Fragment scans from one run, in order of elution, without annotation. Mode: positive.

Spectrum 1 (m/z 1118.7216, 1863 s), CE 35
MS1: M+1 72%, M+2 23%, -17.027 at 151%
**Vs [>60%]** 969.0439; 682.1271; 991.7570; 601.5581; 523.1877; 1017.9644; 1060.8989
**S [25-60%]** 1082.4368; 890.8735

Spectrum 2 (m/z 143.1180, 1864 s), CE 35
**Vs [>60%]** 125.0609
**M [5-25%]** 102.0771; 97.0868; 121.8421; 134.1111
**W [<5%]** 71.0678

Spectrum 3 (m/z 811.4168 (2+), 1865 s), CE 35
**Vs [>60%]** 736.9411
**S [25-60%]** 680.2232
**M [5-25%]** 1165.5374; 788.2903; 680.9797; 793.6409; 722.8100; 666.2238; 1164.5930; 1066.5250
**W [<5%]** 1222.6196; 788.9995; 723.5067; 1166.4962; 666.9484; 728.1149

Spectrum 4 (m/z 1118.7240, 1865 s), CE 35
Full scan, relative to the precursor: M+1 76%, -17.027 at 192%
**Vs [>60%]** 938.5427; 1100.4313; 616.3949; 664.4766
**S [25-60%]** 666.7952; 901.1335
**M [5-25%]** 483.3060; 682.1450; 876.3881; 1013.5610

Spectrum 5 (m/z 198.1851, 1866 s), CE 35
**Vs [>60%]** 83.0189; 107.1417
**S [25-60%]** 121.0751; 93.1059; 95.1213; 114.1460; 111.1473; 180.2005
**M [5-25%]** 86.0704; 156.1475; 67.0951; 72.0814; 163.1875; 181.1534; 96.0852

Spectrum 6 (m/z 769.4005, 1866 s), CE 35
**Vs [>60%]** 607.2594
**S [25-60%]** 655.8507; 463.4189; 638.4911; 751.4584; 589.4959; 741.4177; 733.2542; 571.2976
**M [5-25%]** 285.3431; 445.2691; 750.8254; 503.5070; 267.1342; 656.5517; 359.2156; 411.2393; 307.0066

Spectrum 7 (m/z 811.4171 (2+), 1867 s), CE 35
**Vs [>60%]** 736.8021; 680.3947
**S [25-60%]** 737.4859
**M [5-25%]** 788.5049; 1165.5369; 723.0214; 793.6584; 666.5318; 1222.5380; 1164.5972; 1066.3755; 1166.4519
**W [<5%]** 1065.4541

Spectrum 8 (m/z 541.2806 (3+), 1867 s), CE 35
**Vs [>60%]** 736.4760
**M [5-25%]** 491.3970; 509.6859; 525.6958; 680.0768

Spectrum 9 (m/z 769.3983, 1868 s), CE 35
**Vs [>60%]** 751.4294
**S [25-60%]** 607.2389; 589.3538; 733.3376
**M [5-25%]** 571.3221; 685.9366; 639.0325; 445.3876; 656.5382; 688.0854; 673.2205; 539.2968; 469.2451; 481.4283; 439.3234; 634.5861; 411.3460; 497.1111

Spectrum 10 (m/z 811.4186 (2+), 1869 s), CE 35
**Vs [>60%]** 736.9344
**S [25-60%]** 680.5025
**M [5-25%]** 1165.4766; 788.4009; 722.8453; 666.6703; 1222.5148; 679.8383; 1164.4944; 793.9844; 1066.4602; 1166.6125; 738.0156
**W [<5%]** 681.4865

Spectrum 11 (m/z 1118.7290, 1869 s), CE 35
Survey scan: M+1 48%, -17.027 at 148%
**Vs [>60%]** 1100.3774
**S [25-60%]** 956.2567; 781.5803; 795.0814
**M [5-25%]** 1004.0034; 906.6110; 762.4583; 665.5240; 919.9459

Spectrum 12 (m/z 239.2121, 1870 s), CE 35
**Vs [>60%]** 193.0617; 208.1061; 220.9865; 203.1177
**S [25-60%]** 197.2536; 195.0450; 132.9999; 211.1648; 169.9396; 222.0001
**M [5-25%]** 203.9966; 185.2101; 141.1744; 166.9892; 175.1346; 155.2020; 77.0602; 167.9908

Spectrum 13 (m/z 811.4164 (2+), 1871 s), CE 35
**Vs [>60%]** 736.7878
**S [25-60%]** 680.2350; 737.5677
**M [5-25%]** 788.5147; 1165.5298; 680.9476; 666.2250; 722.7650; 1222.4827; 1066.4729; 1164.4572; 995.4922; 728.0557; 793.9344; 1065.5341
**W [<5%]** 723.5860; 1166.5947

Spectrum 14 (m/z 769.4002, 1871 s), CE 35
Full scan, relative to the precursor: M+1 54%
**Vs [>60%]** 751.2946
**S [25-60%]** 269.0211
**M [5-25%]** 607.2942; 548.8613; 317.2053; 733.3033; 463.3331; 656.4315; 746.5369; 316.1410; 479.6979; 481.1088; 589.5933; 670.4284; 389.1831; 337.4139; 655.2639; 730.8543

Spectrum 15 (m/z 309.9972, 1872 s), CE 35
**Vs [>60%]** 282.0115
**S [25-60%]** 246.0509; 268.0363; 244.0886
**M [5-25%]** 204.0017; 201.9925; 247.1096; 209.1481; 177.0964; 208.0257
**W [<5%]** 245.2886

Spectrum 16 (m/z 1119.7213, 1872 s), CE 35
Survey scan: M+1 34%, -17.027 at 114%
**Vs [>60%]** 1008.6722; 663.4402; 841.1622
**S [25-60%]** 664.6245; 823.5853
**M [5-25%]** 794.3566

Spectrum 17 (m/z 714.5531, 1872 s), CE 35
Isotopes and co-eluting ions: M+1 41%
**Vs [>60%]** 696.4180
**S [25-60%]** 678.4141; 557.1055
**M [5-25%]** 686.0378; 269.2858; 572.9031; 642.7414; 253.8500; 534.1122; 399.1624; 633.0659; 623.6471; 622.6191; 646.2580; 449.0472; 226.1391; 506.9532; 502.3056

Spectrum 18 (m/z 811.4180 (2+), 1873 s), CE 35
**Vs [>60%]** 737.0187
**S [25-60%]** 680.3847
**M [5-25%]** 788.5441; 1165.5081; 723.0441; 736.3288; 666.2119; 1164.4789; 737.8848; 793.2584; 1066.4850; 1166.4833; 1222.4912; 728.1159; 666.9672
**W [<5%]** 793.9913

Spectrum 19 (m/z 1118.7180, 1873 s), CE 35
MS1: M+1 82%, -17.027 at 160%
**Vs [>60%]** 986.7839
**S [25-60%]** 615.2538; 794.3982; 892.7064; 1100.5281
**M [5-25%]** 860.2365; 429.3911

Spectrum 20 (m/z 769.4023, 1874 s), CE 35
**Vs [>60%]** 607.1325; 751.2939
**S [25-60%]** 463.3081; 733.2690; 589.5898
**M [5-25%]** 607.8105; 510.4510; 715.1357; 571.5131; 737.2493; 285.1133; 499.4252; 379.2454; 655.5558; 638.9072; 588.9894; 521.2623; 461.5494

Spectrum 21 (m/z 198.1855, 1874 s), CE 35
**Vs [>60%]** 107.0436; 121.1444; 81.0806; 69.0858
**S [25-60%]** 100.0643; 114.1363; 109.1204; 79.0539
**M [5-25%]** 163.1801; 138.1561; 124.1541; 135.1529; 110.1155; 140.1651; 137.0919; 105.1214; 99.0375; 139.1633

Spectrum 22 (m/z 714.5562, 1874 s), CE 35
**Vs [>60%]** 696.5798
**S [25-60%]** 660.1496; 684.3456; 654.2831; 669.9947
**M [5-25%]** 646.3525; 664.5884; 669.2465; 552.2953; 599.5895; 503.3611; 677.9905; 388.3831; 534.4123; 316.1478; 347.2110; 634.1078; 445.3657

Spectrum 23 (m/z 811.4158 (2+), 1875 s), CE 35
**Vs [>60%]** 736.7656; 680.2444
**S [25-60%]** 737.4999; 788.5710
**M [5-25%]** 723.0613; 1165.5111; 666.3936; 680.9655; 1066.4871; 1222.5322; 793.6336; 1164.4434; 1166.4756; 1065.4757; 728.0890; 802.1927
**W [<5%]** 995.4033

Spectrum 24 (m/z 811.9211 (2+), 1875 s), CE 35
**Vs [>60%]** 737.5037
**S [25-60%]** 680.8760; 736.7271
**M [5-25%]** 680.1520; 788.8139; 794.1752; 1166.5525; 1165.6018; 723.5374; 789.5186; 666.9600; 666.2422; 1223.5598; 728.2998; 738.4241; 802.5818; 1164.6218; 1067.4852

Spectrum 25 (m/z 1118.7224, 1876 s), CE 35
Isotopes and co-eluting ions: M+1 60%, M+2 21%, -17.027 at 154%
**Vs [>60%]** 890.5096; 659.2520
**S [25-60%]** 710.8712; 794.3043; 836.5582
**M [5-25%]** 1100.4878; 614.2125; 795.7953; 931.4124; 984.5422

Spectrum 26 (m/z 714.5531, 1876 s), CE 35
**Vs [>60%]** 696.2972; 671.4066
**S [25-60%]** 653.1808; 534.6862; 377.1349; 621.7806; 581.2350
**M [5-25%]** 335.1269; 538.2409; 533.9863; 501.2957; 399.2263; 328.1467; 642.0946; 452.8099; 379.0040; 573.0378; 471.0652

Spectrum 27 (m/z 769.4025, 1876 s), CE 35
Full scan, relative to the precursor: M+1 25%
**Vs [>60%]** 751.4195; 607.2065
**S [25-60%]** 750.8006; 571.4390; 447.5366; 463.4291; 733.2843; 681.9382; 377.3516; 589.1763; 561.3881; 395.0916; 687.5895; 393.3988
**M [5-25%]** 715.6993; 583.6776; 742.6230; 685.2958

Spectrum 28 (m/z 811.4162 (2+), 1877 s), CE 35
**Vs [>60%]** 736.9561
**S [25-60%]** 680.2795
**M [5-25%]** 788.5344; 1165.5167; 680.9529; 723.1225; 666.2806; 1164.5747; 1222.5841; 793.5654; 1066.4789
**W [<5%]** 1166.6887; 728.0081

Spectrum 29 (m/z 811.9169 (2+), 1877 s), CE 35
**Vs [>60%]** 737.3719
**S [25-60%]** 680.9669; 736.6462; 788.9515; 680.2357
**M [5-25%]** 723.1996; 738.0273; 666.6708; 1166.5322; 794.0015; 1165.4988; 1223.4717; 1067.4990; 728.6756; 1066.4980; 1222.5137; 1164.5474; 724.0682

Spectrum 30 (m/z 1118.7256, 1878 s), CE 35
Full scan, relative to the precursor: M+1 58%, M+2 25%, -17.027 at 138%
**Vs [>60%]** 1100.4614; 1038.3306
**M [5-25%]** 920.5625; 975.1250; 941.3152; 1006.7556

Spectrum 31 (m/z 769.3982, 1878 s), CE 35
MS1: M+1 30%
**Vs [>60%]** 751.2411; 607.2930
**S [25-60%]** 589.5179; 267.1970
**M [5-25%]** 395.3329; 537.7490; 571.5139; 413.4309; 733.1093; 463.2646; 659.1779; 367.1270; 269.2265; 591.2874; 290.2689; 705.6553; 556.3026; 614.4708

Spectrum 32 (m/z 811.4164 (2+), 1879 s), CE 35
**Vs [>60%]** 736.7607
**S [25-60%]** 680.2247; 737.4841
**M [5-25%]** 788.5063; 680.8807; 1165.5190; 722.7989; 666.1620; 793.9854; 1164.6418; 1222.5475; 1066.5093; 1166.5341; 1221.7111; 723.4749; 793.3104
**W [<5%]** 1065.4456

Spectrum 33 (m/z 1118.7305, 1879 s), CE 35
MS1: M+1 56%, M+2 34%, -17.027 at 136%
**Vs [>60%]** 664.6281
**S [25-60%]** 1100.3387; 779.2219
**M [5-25%]** 508.0176; 795.4790; 681.4534; 721.4388; 794.5932

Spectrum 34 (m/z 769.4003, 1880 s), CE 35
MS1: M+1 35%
**Vs [>60%]** 751.2275
**S [25-60%]** 607.0923; 571.0731; 638.2112; 656.6288
**M [5-25%]** 285.1999; 345.0688; 463.4167; 730.4266; 695.5648; 607.7769; 553.3242; 630.3941; 267.2703; 733.0919; 554.6454; 634.8397; 447.3839

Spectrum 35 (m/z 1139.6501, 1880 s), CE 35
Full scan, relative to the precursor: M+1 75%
**Vs [>60%]** 1081.5684
**S [25-60%]** 1121.5745

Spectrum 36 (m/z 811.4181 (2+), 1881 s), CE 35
**Vs [>60%]** 736.7641
**S [25-60%]** 680.2461; 737.4286
**M [5-25%]** 788.5845; 681.0114; 1165.5195; 722.8422; 666.1494; 1222.4644; 794.0002; 1164.4548; 802.1226; 1066.5106; 1166.5295
**W [<5%]** 728.0807; 1065.6318; 793.2617

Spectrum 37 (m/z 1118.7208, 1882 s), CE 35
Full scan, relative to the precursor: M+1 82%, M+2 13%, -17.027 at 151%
**Vs [>60%]** 1078.0508; 989.1680; 1048.4886
**S [25-60%]** 955.5542; 1069.1566; 956.2542; 648.7119; 485.5223
**M [5-25%]** 795.3967; 595.8660

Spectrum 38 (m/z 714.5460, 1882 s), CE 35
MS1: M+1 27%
**Vs [>60%]** 696.1255; 552.1837; 671.8540; 534.3246; 412.1902
**S [25-60%]** 509.7703; 616.5721; 663.2711; 646.5609; 491.5048; 586.9753
**M [5-25%]** 670.6509; 502.4393; 600.1762; 313.0367; 686.7693; 321.3859; 514.9802

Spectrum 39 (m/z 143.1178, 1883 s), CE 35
**Vs [>60%]** 125.0206
**M [5-25%]** 102.1130; 97.1111; 134.0898; 71.0498

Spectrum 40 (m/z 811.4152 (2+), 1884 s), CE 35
**Vs [>60%]** 737.0055
**S [25-60%]** 680.5045
**M [5-25%]** 1165.5372; 788.3682; 736.3666; 666.1764; 722.8486; 679.8775; 1222.5411; 793.6310; 1066.4540; 788.9695; 728.1359; 1164.5507; 1166.5004
**W [<5%]** 737.9820; 1221.5579; 1065.3639

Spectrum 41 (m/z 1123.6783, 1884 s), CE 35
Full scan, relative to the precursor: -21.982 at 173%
**Vs [>60%]** 1066.6528
**S [25-60%]** 1065.7312; 1106.6458
**M [5-25%]** 1105.8093; 995.5438
**W [<5%]** 1038.7014

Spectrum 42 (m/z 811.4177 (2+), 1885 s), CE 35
**Vs [>60%]** 736.7697
**S [25-60%]** 680.2245; 737.4816
**M [5-25%]** 788.5319; 1165.4897; 681.0284; 722.8077; 666.2184; 1164.5112; 793.9302; 1222.5273; 1066.4636; 666.9635; 1166.4929; 1065.5532
**W [<5%]** 723.5171; 728.4947

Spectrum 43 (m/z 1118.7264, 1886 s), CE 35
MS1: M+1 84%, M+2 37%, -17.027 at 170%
**Vs [>60%]** 955.8755; 794.4009
**S [25-60%]** 502.3558; 1100.4172; 942.1061
**M [5-25%]** 668.3287; 902.3865; 576.4521; 808.6184; 884.3268; 977.7834
**W [<5%]** 956.6761

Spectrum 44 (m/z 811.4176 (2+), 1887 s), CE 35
**Vs [>60%]** 736.7983
**S [25-60%]** 680.2267; 737.4930; 788.5499
**M [5-25%]** 1165.5474; 680.9800; 722.8239; 666.2945; 794.0964; 1164.4583; 1166.5210; 1066.3940; 1222.5509; 728.1629
**W [<5%]** 723.4799; 1221.7808; 793.3476; 801.9500

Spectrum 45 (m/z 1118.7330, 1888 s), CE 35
**Vs [>60%]** 956.2297; 794.4849
**S [25-60%]** 1082.4417; 1100.3278; 900.5181
**M [5-25%]** 697.3866; 535.1744; 963.2737; 795.5485; 841.3795; 973.6543; 835.7147; 693.2702; 902.3138; 682.2961; 759.4171
**W [<5%]** 972.3147

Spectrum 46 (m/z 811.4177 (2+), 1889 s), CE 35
**Vs [>60%]** 736.9083
**S [25-60%]** 680.3752
**M [5-25%]** 788.5096; 1165.5187; 722.9428; 666.2429; 1066.4376; 793.6525; 1222.5955; 728.1642; 737.9492; 1164.5125
**W [<5%]** 1166.5135; 1065.4082

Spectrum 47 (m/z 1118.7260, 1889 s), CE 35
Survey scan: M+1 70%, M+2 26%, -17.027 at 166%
**Vs [>60%]** 794.2944; 981.0499; 788.0498
**S [25-60%]** 956.3167
**M [5-25%]** 368.3392; 438.7991; 920.4235; 1047.7992; 901.5681; 646.4875

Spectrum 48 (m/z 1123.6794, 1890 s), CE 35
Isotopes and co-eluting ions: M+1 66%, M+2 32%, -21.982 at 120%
**Vs [>60%]** 1066.5669
**S [25-60%]** 1065.5776
**M [5-25%]** 1106.6370; 995.6044; 1105.6882

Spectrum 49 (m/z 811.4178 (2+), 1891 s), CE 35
**Vs [>60%]** 736.9221
**S [25-60%]** 680.2603
**M [5-25%]** 788.5391; 1165.4843; 723.0053; 666.4832; 680.9415; 793.6791; 1222.5481; 1164.4874
**W [<5%]** 737.9160; 1066.3971

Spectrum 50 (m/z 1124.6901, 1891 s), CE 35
**Vs [>60%]** 1066.6042
**M [5-25%]** 1106.5991; 1065.7109; 995.6052

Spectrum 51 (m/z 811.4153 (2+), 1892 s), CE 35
**Vs [>60%]** 736.9588
**S [25-60%]** 680.5765
**M [5-25%]** 788.5527; 1165.5098; 679.9765; 666.4925; 722.9992; 793.5427; 1066.4282; 737.9031; 1164.4504; 1222.5918
**W [<5%]** 1166.5039; 728.4730; 1065.4016

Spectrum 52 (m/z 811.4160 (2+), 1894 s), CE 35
**Vs [>60%]** 736.9882
**S [25-60%]** 680.2371
**M [5-25%]** 680.9045; 736.3242; 1165.4470; 788.3842; 666.1705; 793.7676; 722.8027; 1222.5332; 1164.5562; 737.9260; 789.1430; 1066.4229; 1166.4985
**W [<5%]** 1065.4075; 728.4048

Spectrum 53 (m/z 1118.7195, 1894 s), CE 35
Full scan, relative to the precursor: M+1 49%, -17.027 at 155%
**Vs [>60%]** 956.3658; 487.3862; 695.1525; 1074.4700
**S [25-60%]** 761.4708; 665.0845; 902.3313
**M [5-25%]** 1100.7283; 841.4374

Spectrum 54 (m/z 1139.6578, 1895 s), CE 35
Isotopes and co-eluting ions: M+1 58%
**Vs [>60%]** 1081.5144
**S [25-60%]** 1121.5729
**W [<5%]** 1010.5178

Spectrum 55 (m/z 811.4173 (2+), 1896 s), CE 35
**Vs [>60%]** 736.7387
**S [25-60%]** 680.1939; 737.4514
**M [5-25%]** 1165.6121; 788.5468; 722.8200; 666.2264; 681.0097; 1222.5337; 1164.5325; 793.8159; 728.1567; 1066.4719; 1166.5382; 667.0640
**W [<5%]** 793.1614; 723.4989

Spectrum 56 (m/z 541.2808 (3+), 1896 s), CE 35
**Vs [>60%]** 736.4854
**M [5-25%]** 491.3480; 509.7321; 525.6240
**W [<5%]** 679.9672; 497.9206

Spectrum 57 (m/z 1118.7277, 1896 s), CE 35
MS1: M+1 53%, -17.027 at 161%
**Vs [>60%]** 922.1240; 1082.4641
**S [25-60%]** 957.0840; 1101.0958; 808.4259; 794.3311; 907.7865; 1035.1188; 1098.3220
**M [5-25%]** 680.9060; 623.3145; 1038.8311

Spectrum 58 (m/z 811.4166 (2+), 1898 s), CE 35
**Vs [>60%]** 737.0825
**S [25-60%]** 680.5057; 736.4622
**M [5-25%]** 1165.5312; 788.2625; 723.0313; 666.2371; 679.8864; 788.9312; 793.9352; 1164.5673; 1066.3738; 1222.5432; 1166.6199
**W [<5%]** 681.4515; 727.8885; 1065.3942

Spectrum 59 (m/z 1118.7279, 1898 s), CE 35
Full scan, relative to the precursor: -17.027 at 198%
**Vs [>60%]** 580.2760; 963.2627; 671.2839
**S [25-60%]** 1100.6516; 842.0511; 599.9877; 747.5891; 681.8365
**M [5-25%]** 650.4984; 1043.8842; 485.5242

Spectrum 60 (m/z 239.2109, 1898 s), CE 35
**Vs [>60%]** 221.0988; 211.1077
**S [25-60%]** 163.0695; 195.1013
**M [5-25%]** 89.0393; 132.8963; 157.0369; 203.9734; 95.1213; 203.1650; 198.0151; 132.1762; 169.0643; 161.1292
**W [<5%]** 221.9458

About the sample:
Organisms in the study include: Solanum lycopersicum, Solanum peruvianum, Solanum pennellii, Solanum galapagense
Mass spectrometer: LTQ-FT (Thermo Fisher Scientific)
Sample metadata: tissue: fruit; cultivar: LA0372; organism: Solanum peruvianum
Study: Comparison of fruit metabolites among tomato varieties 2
